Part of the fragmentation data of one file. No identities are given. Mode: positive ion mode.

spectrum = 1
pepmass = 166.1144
# mass/charge	I(rel)
66.0199	59
68.9828	165
70.0658	71
84.0815	271
84.9603	1000
89.0605	27
110.0720	29
155.9019	179
$$$$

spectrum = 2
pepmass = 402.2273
# mass/charge	I(rel)
59.0499	30
70.0656	38
88.0764	29
100.0764	33
102.1284	31
123.0121	34
136.0628	28
210.0807	1000
211.0836	66
232.0629	532
$$$$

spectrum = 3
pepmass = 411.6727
# mass/charge	I(rel)
59.0499	30
70.0656	38
88.0764	29
100.0764	33
102.1284	31
123.0121	34
136.0628	28
210.0807	1000
211.0836	66
232.0629	532
233.0656	35
$$$$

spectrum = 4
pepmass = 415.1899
# mass/charge	I(rel)
58.0660	36
60.0516	26
71.0687	45
72.0813	185
82.0639	26
84.0450	40
84.0815	360
84.9602	21
86.0972	92
102.1284	1000
103.1318	55
110.0718	80
112.0517	37
116.0715	32
129.1036	110
134.0972	107
136.0628	884
137.0649	31
150.0782	28
152.0579	57
156.0777	53
254.0453	68
268.1061	147
404.1950	84
$$$$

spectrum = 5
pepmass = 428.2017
# mass/charge	I(rel)
58.0660	36
60.0516	26
72.0813	185
82.0639	26
84.0450	67
84.0815	360
86.0972	92
102.1284	1000
103.1318	55
110.0718	80
112.0517	37
116.0715	32
118.0870	90
129.1036	110
134.0972	107
136.0628	884
137.0649	31
150.0782	28
152.0579	57
156.0777	53
163.0615	28
254.0453	68
268.1061	147
404.1950	84
$$$$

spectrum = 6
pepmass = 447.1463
# mass/charge	I(rel)
210.0807	1000
211.0836	66
$$$$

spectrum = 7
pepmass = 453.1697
# mass/charge	I(rel)
58.0660	29
60.0516	21
70.0656	1000
71.0687	36
72.0813	151
82.0639	21
84.0450	33
84.0815	292
86.0972	75
102.1284	812
103.1318	45
110.0718	65
112.0517	30
116.0715	26
129.1036	90
134.0972	87
136.0628	717
137.0649	25
144.9939	122
150.0782	23
152.0579	46
156.0777	43
254.0453	55
268.1061	119
404.1950	68
$$$$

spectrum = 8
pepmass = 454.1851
# mass/charge	I(rel)
58.0660	36
60.0516	26
71.0687	45
72.0813	185
82.0639	26
84.0450	40
84.0815	360
84.9602	21
86.0972	92
102.1284	1000
103.1318	55
110.0718	80
112.0517	37
116.0715	32
129.1036	110
134.0972	107
136.0628	884
137.0649	31
150.0782	28
152.0579	57
156.0777	53
254.0453	68
268.1061	147
404.1950	84
$$$$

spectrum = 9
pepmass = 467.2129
# mass/charge	I(rel)
59.0499	30
70.0656	38
88.0764	29
100.0764	33
102.1284	31
123.0121	34
210.0807	1000
232.0629	532
$$$$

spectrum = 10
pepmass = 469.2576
# mass/charge	I(rel)
58.0660	36
60.0516	26
72.0813	185
82.0639	26
84.0450	410
84.9602	21
102.1284	1000
103.1318	55
110.0718	80
112.0517	41
114.0613	29
129.1036	110
134.0972	107
136.0628	884
137.0649	31
147.0775	34
150.0782	28
152.0579	57
156.0777	53
254.0453	68
268.1061	147
404.1950	84
463.1185	80
$$$$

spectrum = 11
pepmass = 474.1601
# mass/charge	I(rel)
56.0502	97
58.0660	29
70.0656	1000
71.0687	36
72.0813	151
84.0450	41
84.0815	292
86.0609	101
86.0972	75
98.0972	128
101.0791	34
102.1284	812
103.1318	45
110.0718	65
112.0517	30
116.0715	26
124.0149	51
128.1080	181
134.0972	87
136.0628	717
144.9939	122
152.0579	46
156.0777	43
166.0575	45
254.0453	55
268.1061	119
404.1950	68
463.1185	65
$$$$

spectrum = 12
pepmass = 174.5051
# mass/charge	I(rel)
66.0199	59
68.9828	165
70.0658	71
84.0815	271
84.9603	1000
110.0720	29
155.9019	179
$$$$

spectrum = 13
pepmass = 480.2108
# mass/charge	I(rel)
59.0499	30
70.0656	38
88.0764	29
100.0764	33
102.1284	31
123.0121	34
136.0628	28
210.0807	1000
211.0836	66
232.0629	532
233.0656	35
441.1365	138
442.1392	21
$$$$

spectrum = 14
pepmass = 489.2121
# mass/charge	I(rel)
59.0499	56
70.0656	72
84.0815	21
88.0764	55
100.0764	63
102.1284	59
123.0121	64
136.0628	52
232.0629	1000
233.0656	66
441.1365	260
442.1392	40
$$$$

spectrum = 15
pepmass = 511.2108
# mass/charge	I(rel)
59.0499	32
70.0656	39
88.0764	32
100.0764	36
102.1284	28
123.0121	37
136.0628	23
210.0807	1000
211.0837	64
232.0629	472
233.0657	30
441.1365	106
$$$$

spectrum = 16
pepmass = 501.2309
# mass/charge	I(rel)
59.0499	30
70.0656	38
88.0764	29
100.0764	33
102.1284	31
123.0121	34
136.0628	28
210.0807	1000
211.0836	66
232.0629	532
233.0656	35
441.1365	138
442.1392	21
$$$$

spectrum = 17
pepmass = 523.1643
# mass/charge	I(rel)
59.0499	68
70.0656	83
84.0815	21
88.0764	69
100.0764	77
102.1284	60
123.0121	78
136.0628	49
232.0629	1000
233.0657	64
441.1365	225
442.1395	35
$$$$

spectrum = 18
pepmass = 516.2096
# mass/charge	I(rel)
59.0499	56
70.0656	72
84.0815	21
100.0764	63
102.1284	59
136.0628	52
232.0629	1000
233.0656	66
441.1365	260
442.1392	40
$$$$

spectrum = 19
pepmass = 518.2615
# mass/charge	I(rel)
59.0499	30
70.0656	38
88.0764	29
100.0764	33
102.1284	31
123.0121	34
136.0628	28
210.0807	1000
211.0836	66
232.0629	532
233.0656	35
$$$$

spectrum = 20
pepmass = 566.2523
# mass/charge	I(rel)
59.0499	30
70.0656	38
88.0764	29
100.0764	33
102.1284	31
123.0121	34
136.0628	28
210.0807	1000
211.0836	66
232.0629	532
233.0656	35
441.1365	138
442.1392	21
$$$$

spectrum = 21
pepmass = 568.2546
# mass/charge	I(rel)
59.0499	30
70.0656	38
88.0764	29
100.0764	33
102.1284	31
123.0121	34
136.0628	28
210.0807	1000
211.0836	66
232.0629	532
233.0656	35
441.1365	138
442.1392	21
$$$$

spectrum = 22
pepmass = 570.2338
# mass/charge	I(rel)
56.0502	97
58.0660	29
70.0656	1000
71.0687	36
72.0813	151
84.0450	333
86.0609	176
98.0972	128
101.0791	34
102.1284	812
103.1318	45
110.0718	65
112.0517	33
116.0715	26
124.0149	51
128.1080	181
134.0972	87
136.0628	717
137.0649	25
147.0775	27
152.0579	46
156.0777	43
166.0575	45
254.0453	55
268.1061	119
404.1950	68
463.1185	65
527.1645	34
$$$$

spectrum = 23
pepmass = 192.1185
# mass/charge	I(rel)
66.0199	59
68.9828	165
70.0658	71
84.0815	271
84.9603	1000
89.0605	27
110.0720	29
155.9019	179
185.9128	76
$$$$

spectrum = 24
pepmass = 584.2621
# mass/charge	I(rel)
59.0499	56
70.0656	72
84.0450	24
88.0764	55
100.0764	63
102.1284	59
123.0121	64
136.0628	52
232.0629	1000
233.0656	66
441.1365	260
442.1392	40
$$$$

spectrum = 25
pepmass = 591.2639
# mass/charge	I(rel)
59.0499	30
70.0656	38
88.0764	29
100.0764	33
102.1284	31
123.0121	34
136.0628	28
210.0807	1000
211.0836	66
232.0629	532
233.0656	35
441.1365	138
442.1392	21
$$$$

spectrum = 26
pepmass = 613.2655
# mass/charge	I(rel)
59.0499	68
70.0656	83
84.0815	21
88.0764	69
100.0764	77
102.1284	60
123.0121	78
136.0628	49
232.0629	1000
233.0657	64
441.1365	225
442.1395	35
$$$$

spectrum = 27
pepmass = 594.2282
# mass/charge	I(rel)
59.0499	30
70.0656	38
88.0764	29
100.0764	33
102.1284	31
123.0121	34
136.0628	28
210.0807	1000
211.0836	66
232.0629	532
233.0656	35
$$$$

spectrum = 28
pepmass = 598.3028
# mass/charge	I(rel)
59.0499	56
70.0656	72
84.0450	24
88.0764	55
100.0764	63
102.1284	59
123.0121	64
136.0628	52
232.0629	1000
233.0656	66
441.1365	260
442.1392	40
$$$$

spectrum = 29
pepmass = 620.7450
# mass/charge	I(rel)
59.0499	56
70.0656	72
84.0815	21
88.0764	55
100.0764	63
102.1284	59
136.0628	52
232.0629	1000
233.0656	66
441.1365	260
442.1392	40
$$$$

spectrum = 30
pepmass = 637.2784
# mass/charge	I(rel)
59.0499	30
70.0656	38
88.0764	29
100.0764	33
102.1284	31
123.0121	34
136.0628	28
210.0807	1000
211.0836	66
232.0629	532
233.0656	35
441.1365	138
442.1392	21
$$$$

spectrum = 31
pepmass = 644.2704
# mass/charge	I(rel)
59.0499	30
70.0656	38
88.0764	29
100.0764	33
102.1284	31
123.0121	34
136.0628	28
210.0807	1000
211.0836	66
232.0629	532
233.0656	35
441.1365	138
442.1392	21
$$$$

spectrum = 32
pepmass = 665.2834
# mass/charge	I(rel)
59.0499	30
70.0656	38
88.0764	29
100.0764	33
102.1284	31
123.0121	34
136.0628	28
210.0807	1000
211.0836	66
232.0629	532
233.0656	35
441.1365	138
442.1392	21
$$$$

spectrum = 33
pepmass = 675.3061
# mass/charge	I(rel)
59.0499	30
70.0656	38
88.0764	29
100.0764	33
102.1284	31
123.0121	34
136.0628	28
210.0807	1000
211.0836	66
232.0629	532
233.0656	35
441.1365	138
442.1392	21
$$$$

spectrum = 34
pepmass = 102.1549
# mass/charge	I(rel)
57.0706	47
84.9604	1000
89.0603	96
97.9696	134
$$$$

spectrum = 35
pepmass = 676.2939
# mass/charge	I(rel)
59.0499	56
70.0656	72
84.0815	21
88.0764	55
100.0764	63
102.1284	59
123.0121	64
136.0628	52
232.0629	1000
233.0656	66
$$$$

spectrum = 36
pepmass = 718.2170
# mass/charge	I(rel)
56.0502	97
58.0660	29
70.0656	1000
71.0687	36
72.0813	151
84.0450	347
86.0609	176
102.1284	812
103.1318	45
110.0718	65
112.0517	33
116.0715	26
118.0870	73
128.1080	181
134.0972	87
136.0628	717
137.0649	25
147.0775	27
150.0782	23
152.0579	46
156.0777	43
163.0615	23
254.0453	55
268.1061	119
404.1950	68
457.1083	44
463.1185	63
527.1645	34
$$$$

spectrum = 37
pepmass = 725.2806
# mass/charge	I(rel)
59.0499	30
70.0656	38
88.0764	29
100.0764	33
102.1284	31
123.0121	34
136.0628	28
210.0807	1000
211.0836	66
232.0629	532
233.0656	35
441.1365	138
442.1392	21
$$$$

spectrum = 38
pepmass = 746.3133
# mass/charge	I(rel)
70.0656	72
84.0815	21
102.1284	59
136.0628	52
232.0629	1000
233.0656	66
441.1365	260
442.1392	40
$$$$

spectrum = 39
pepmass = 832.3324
# mass/charge	I(rel)
56.0502	154
59.0499	770
70.0656	1000
71.0687	36
72.0813	151
84.0450	333
86.0609	222
88.0764	769
98.0972	128
100.0764	872
101.0791	34
102.1284	812
103.1318	45
110.0718	65
123.0121	894
124.0149	51
128.1080	181
134.0972	87
136.0628	717
144.9939	122
152.0579	46
156.0777	43
166.0575	45
254.0453	55
268.1061	119
404.1950	68
457.1083	48
463.1185	65
$$$$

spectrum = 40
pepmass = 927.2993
# mass/charge	I(rel)
72.0813	185
82.0639	26
84.0450	427
84.9602	21
102.1284	1000
103.1318	55
110.0718	80
112.0517	41
116.0715	32
118.0870	90
129.1036	110
134.0972	107
136.0628	884
137.0649	31
147.0775	34
150.0782	28
152.0579	57
156.0777	53
163.0615	28
254.0453	68
268.1061	147
404.1950	84
463.1185	80
509.1534	28
527.1645	42
$$$$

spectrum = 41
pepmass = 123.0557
# mass/charge	I(rel)
56.0503	135
58.0659	30
59.0499	814
60.0517	22
70.0656	1000
71.0687	36
72.0813	134
82.0647	21
84.0450	30
84.0815	254
85.0295	34
86.0609	127
86.0972	69
88.0764	826
98.0973	135
100.0764	922
101.0792	36
102.1284	716
103.1318	34
110.0717	61
112.0517	27
116.0716	25
118.0871	98
$$$$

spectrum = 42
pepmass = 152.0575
# mass/charge	I(rel)
58.0659	42
60.0517	30
71.0687	50
72.0813	188
82.0647	29
84.0450	41
84.0815	354
84.9604	24
85.0295	48
86.0972	96
102.1284	1000
103.1318	47
110.0717	86
112.0517	37
116.0716	35
118.0871	136
129.1036	77
130.0872	26
134.0970	111
136.0628	824
137.0645	30
147.0779	21
148.0615	21
150.0784	26
152.0579	68
$$$$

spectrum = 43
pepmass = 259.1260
# mass/charge	I(rel)
70.0656	83
84.0815	21
102.1284	60
136.0628	49
232.0629	1000
233.0657	64
$$$$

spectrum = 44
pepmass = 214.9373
# mass/charge	I(rel)
66.0199	59
68.9828	165
70.0658	71
84.0815	271
84.9603	1000
89.0605	27
110.0720	29
155.9019	179
185.9128	76
203.9051	26
$$$$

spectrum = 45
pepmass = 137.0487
# mass/charge	I(rel)
58.0659	42
60.0517	30
71.0687	50
72.0813	188
82.0647	29
84.0450	41
84.0815	354
84.9604	24
85.0295	48
86.0972	96
102.1284	1000
103.1318	47
110.0717	86
112.0517	37
116.0716	35
118.0871	136
129.1036	103
134.0970	111
$$$$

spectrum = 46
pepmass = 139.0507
# mass/charge	I(rel)
56.0503	135
58.0659	30
59.0499	814
60.0517	22
70.0656	1000
71.0687	36
72.0813	134
84.0450	30
84.0815	254
85.0295	34
86.0609	127
86.0972	69
88.0764	826
98.0973	135
100.0764	922
101.0792	36
102.1284	716
103.1318	34
110.0717	61
112.0517	27
116.0716	25
118.0871	98
123.0121	942
124.0150	23
125.0085	27
128.1079	152
134.0970	80
136.0628	590
$$$$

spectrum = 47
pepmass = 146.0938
# mass/charge	I(rel)
56.0503	135
58.0659	30
59.0499	814
60.0517	22
70.0656	1000
71.0687	36
72.0813	134
84.0450	30
84.0815	254
85.0295	34
86.0609	127
86.0972	69
88.0764	826
98.0973	135
100.0764	922
101.0792	36
102.1284	716
103.1318	34
110.0717	61
112.0517	27
116.0716	25
118.0871	98
123.0121	942
124.0150	23
125.0085	27
128.1079	152
134.0970	80
136.0628	590
$$$$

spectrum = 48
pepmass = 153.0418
# mass/charge	I(rel)
56.0503	105
58.0659	30
60.0517	22
70.0656	1000
71.0687	36
72.0813	134
82.0647	21
84.0450	30
84.0815	254
85.0295	34
86.0972	69
102.1284	716
103.1318	34
110.0717	61
112.0517	27
116.0716	25
118.0871	98
129.1036	74
134.0970	80
136.0628	590
137.0645	21
144.9939	105
$$$$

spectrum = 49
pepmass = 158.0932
# mass/charge	I(rel)
58.0659	30
60.0517	22
70.0656	1000
71.0687	36
72.0813	134
82.0647	21
84.0450	30
84.0815	254
85.0295	34
86.0972	69
102.1284	716
103.1318	34
110.0717	61
112.0517	27
116.0716	25
118.0871	98
129.1036	55
134.0970	80
136.0628	590
137.0645	21
152.0579	48
156.0778	40
$$$$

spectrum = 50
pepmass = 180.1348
# mass/charge	I(rel)
56.0503	135
58.0659	30
59.0499	814
70.0656	1000
71.0687	36
72.0813	134
84.0450	30
84.0815	254
86.0609	127
86.0972	69
88.0764	826
98.0973	135
100.0764	922
101.0792	36
102.1284	716
103.1318	34
110.0717	61
112.0517	27
123.0121	942
124.0150	50
125.0085	27
128.1079	152
134.0970	80
136.0628	590
144.9939	105
152.0579	48
156.0778	40
166.0571	47
$$$$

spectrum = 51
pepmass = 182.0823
# mass/charge	I(rel)
56.0503	135
58.0659	30
59.0499	814
60.0517	22
70.0656	1000
71.0687	36
72.0813	134
84.0450	30
84.0815	254
85.0295	34
86.0609	127
86.0972	69
88.0764	826
98.0973	135
100.0764	922
101.0792	36
110.0717	61
116.0716	25
118.0871	98
123.0121	942
124.0150	23
125.0085	27
128.1079	96
134.0970	80
152.0579	48
163.0614	41
166.0571	47
$$$$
